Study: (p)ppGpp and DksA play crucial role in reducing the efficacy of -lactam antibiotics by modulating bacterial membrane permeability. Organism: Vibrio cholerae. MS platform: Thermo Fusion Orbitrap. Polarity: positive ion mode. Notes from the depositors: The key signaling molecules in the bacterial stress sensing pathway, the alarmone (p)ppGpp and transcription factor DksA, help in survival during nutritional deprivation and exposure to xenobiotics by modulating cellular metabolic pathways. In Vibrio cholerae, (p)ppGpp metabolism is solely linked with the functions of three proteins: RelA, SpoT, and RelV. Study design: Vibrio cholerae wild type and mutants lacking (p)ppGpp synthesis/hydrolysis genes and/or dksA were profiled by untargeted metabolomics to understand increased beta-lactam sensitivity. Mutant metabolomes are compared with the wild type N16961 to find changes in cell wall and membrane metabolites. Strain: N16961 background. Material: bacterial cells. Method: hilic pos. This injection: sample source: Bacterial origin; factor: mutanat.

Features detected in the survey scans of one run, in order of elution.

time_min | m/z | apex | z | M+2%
3.23 | 410.6233 | 1.5e4 | - | -
3.23 | 521.6666 | 1.4e4 | - | -
3.23 | 357.8275 | 1.3e4 | - | -
3.23 | 361.7125 | 1.3e4 | - | -
3.23 | 437.6423 | 1.1e4 | - | -
3.23 | 507.6901 | 1.1e4 | - | -
3.23 | 458.7792 | 1.0e4 | - | -
3.23 | 215.8446 | 9.9e3 | - | -
3.23 | 340.6855 | 9.2e3 | - | -
3.23 | 497.5984 | 8.8e3 | - | -
3.23 | 264.9988 | 8.6e3 | - | -
3.23 | 519.6695 | 8.6e3 | - | -
3.23 | 243.1830 | 8.3e3 | - | -
3.23 | 286.2377 | 7.8e3 | - | -
3.23 | 511.5750 | 6.6e3 | - | -
3.23 | 291.7747 | 6.3e3 | - | -
3.23 | 509.6875 | 6.2e3 | - | -
3.23 | 218.1539 | 5.9e3 | - | -
3.23 | 81.0448 | 5.6e3 | - | -
3.26 | 262.7580 | 4.7e4 | - | -
3.26 | 260.7608 | 4.4e4 | - | -
3.26 | 336.6907 | 3.8e4 | - | -
3.26 | 293.2435 | 2.8e4 | - | -
3.26 | 338.6881 | 2.6e4 | - | -
3.26 | 334.6934 | 2.5e4 | - | -
3.26 | 264.7555 | 2.4e4 | - | -
3.26 | 320.7167 | 2.3e4 | - | -
3.26 | 246.7840 | 2.2e4 | - | -
3.26 | 287.7798 | 2.2e4 | - | -
3.26 | 244.7870 | 2.2e4 | - | -
3.26 | 468.5818 | 2.0e4 | - | -
3.26 | 470.5792 | 2.0e4 | - | -
3.26 | 486.5532 | 1.8e4 | - | -
3.26 | 394.6494 | 1.7e4 | - | -
3.26 | 322.7140 | 1.5e4 | - | -
3.26 | 318.7196 | 1.5e4 | - | -
3.26 | 412.6204 | 1.4e4 | - | -
3.26 | 488.5504 | 1.4e4 | - | -
3.26 | 363.7097 | 1.4e4 | - | -
3.26 | 472.5765 | 1.2e4 | - | -
3.26 | 236.9153 | 8.6e3 | - | -
3.26 | 408.6261 | 8.6e3 | - | -
3.26 | 359.8245 | 8.4e3 | - | -
3.26 | 544.5117 | 8.1e3 | - | -
3.26 | 347.7357 | 7.9e3 | - | -
3.26 | 248.7815 | 7.2e3 | - | -
3.26 | 685.2036 | 6.8e3 | - | -
3.26 | 482.5587 | 6.7e3 | - | -
3.26 | 466.5848 | 6.4e3 | - | -
3.26 | 266.7532 | 5.7e3 | - | -
3.26 | 262.1802 | 5.5e3 | - | -
3.26 | 98.9189 | 5.3e3 | - | -
3.28 | 477.3092 | 3.0e4 | 1 | 28
3.28 | 302.2325 | 1.0e4 | - | -
3.28 | 396.6465 | 9.7e3 | - | -
3.28 | 155.1543 | 8.4e3 | - | -
3.28 | 220.9016 | 6.5e3 | - | -
3.28 | 370.1359 | 5.7e3 | - | -
3.31 | 418.0872 | 6.1e4 | - | -
3.31 | 418.9324 | 5.7e4 | - | -
3.31 | 339.1412 | 2.8e4 | - | -
3.31 | 530.8388 | 2.8e4 | - | -
3.31 | 227.0428 | 2.7e4 | - | -
3.31 | 528.8416 | 2.3e4 | - | -
3.31 | 514.8650 | 2.0e4 | - | -
3.31 | 402.1134 | 1.7e4 | - | -
3.31 | 512.8677 | 1.6e4 | - | -
3.31 | 604.7714 | 1.4e4 | - | -
3.31 | 532.8365 | 1.3e4 | - | -
3.31 | 242.1387 | 1.2e4 | - | -
3.31 | 454.9090 | 1.1e4 | - | -
3.31 | 492.8648 | 1.0e4 | - | -
3.31 | 494.8624 | 9.4e3 | - | -
3.31 | 306.2428 | 5.7e3 | - | -
3.31 | 187.1264 | 5.6e3 | - | -
3.34 | 74.0602 | 7.0e4 | - | -
3.34 | 365.0026 | 5.0e4 | - | -
3.34 | 407.9955 | 2.7e4 | - | -
3.34 | 420.9299 | 2.4e4 | - | -
3.34 | 445.9513 | 2.1e4 | - | -
3.34 | 220.1180 | 2.1e4 | - | -
3.34 | 798.9195 | 1.9e4 | - | -
3.34 | 378.1157 | 1.8e4 | - | -
3.34 | 725.9903 | 1.5e4 | - | -
3.34 | 456.9064 | 1.1e4 | - | -
3.34 | 402.9584 | 9.6e3 | - | -
3.34 | 392.0216 | 8.1e3 | - | -
3.34 | 211.0690 | 5.9e3 | - | -
3.37 | 162.0761 | 6.5e4 | - | -
3.37 | 314.0637 | 1.2e4 | - | -
3.37 | 144.0656 | 1.1e4 | - | -
3.37 | 711.0106 | 6.5e3 | - | -
3.40 | 430.1568 | 1.4e4 | - | -
3.40 | 315.1492 | 1.4e4 | - | -
3.40 | 346.0031 | 1.3e4 | - | -
3.40 | 975.0970 | 1.2e4 | - | -
3.40 | 306.9784 | 1.1e4 | - | -
3.40 | 167.0815 | 7.9e3 | - | -
3.40 | 329.1460 | 5.9e3 | - | -
3.43 | 597.1066 | 5.2e4 | 1 | -
